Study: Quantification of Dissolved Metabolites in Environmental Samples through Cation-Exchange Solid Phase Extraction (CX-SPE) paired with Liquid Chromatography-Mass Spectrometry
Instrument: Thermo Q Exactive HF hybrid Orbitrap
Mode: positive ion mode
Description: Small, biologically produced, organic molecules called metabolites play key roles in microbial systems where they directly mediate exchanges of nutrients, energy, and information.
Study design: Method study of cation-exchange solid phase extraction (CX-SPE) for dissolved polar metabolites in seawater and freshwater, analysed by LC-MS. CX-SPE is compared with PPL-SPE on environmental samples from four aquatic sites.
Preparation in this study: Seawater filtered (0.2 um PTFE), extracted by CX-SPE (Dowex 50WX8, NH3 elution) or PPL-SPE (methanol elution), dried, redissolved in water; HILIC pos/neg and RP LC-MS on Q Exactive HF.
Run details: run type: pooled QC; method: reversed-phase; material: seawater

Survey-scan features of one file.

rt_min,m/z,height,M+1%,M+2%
7.73,342.599,1.1e5,-,-
7.73,556.682,1.1e5,-,-
7.73,391.065,1.0e5,-,-
7.73,440.655,1.0e5,-,-
7.73,716.174,2.9e5,40,-
7.73,237.091,2.5e5,-,-
7.73,329.040,2.4e5,-,-
7.73,198.046,2.0e5,-,-
7.73,320.074,1.3e5,-,-
7.73,362.119,1.3e5,-,-
7.73,348.070,1.1e5,-,-
7.73,444.199,1.1e5,-,-
7.73,341.109,1.0e5,-,-
7.73,343.014,9.8e4,-,-
7.73,213.860,8.8e4,-,-
7.73,506.111,8.6e4,-,-
7.73,91.030,7.5e4,-,-
7.74,293.999,5.0e5,-,-
7.74,372.063,3.3e5,-,-
7.74,177.055,2.6e5,-,-
7.74,404.584,1.9e5,-,-
7.74,246.058,1.7e5,-,-
7.74,617.666,1.7e5,67,-
7.74,374.099,1.5e5,-,-
7.74,347.590,1.3e5,-,-
7.74,287.573,1.2e5,-,-
7.74,255.011,1.1e5,-,-
7.74,556.096,1.0e5,-,-
7.74,282.020,9.3e4,-,-
7.74,398.184,6.6e4,-,-
7.75,345.086,3.7e5,-,-
7.75,295.105,3.7e5,-,-
7.75,200.045,2.9e5,-,-
7.75,180.574,2.4e5,33,-
7.75,348.275,2.4e5,30,-
7.75,491.110,2.0e5,-,-
7.75,255.076,1.2e5,-,-
7.75,425.097,1.1e5,-,-
7.75,314.090,1.1e5,-,-
7.75,168.546,1.1e5,-,-
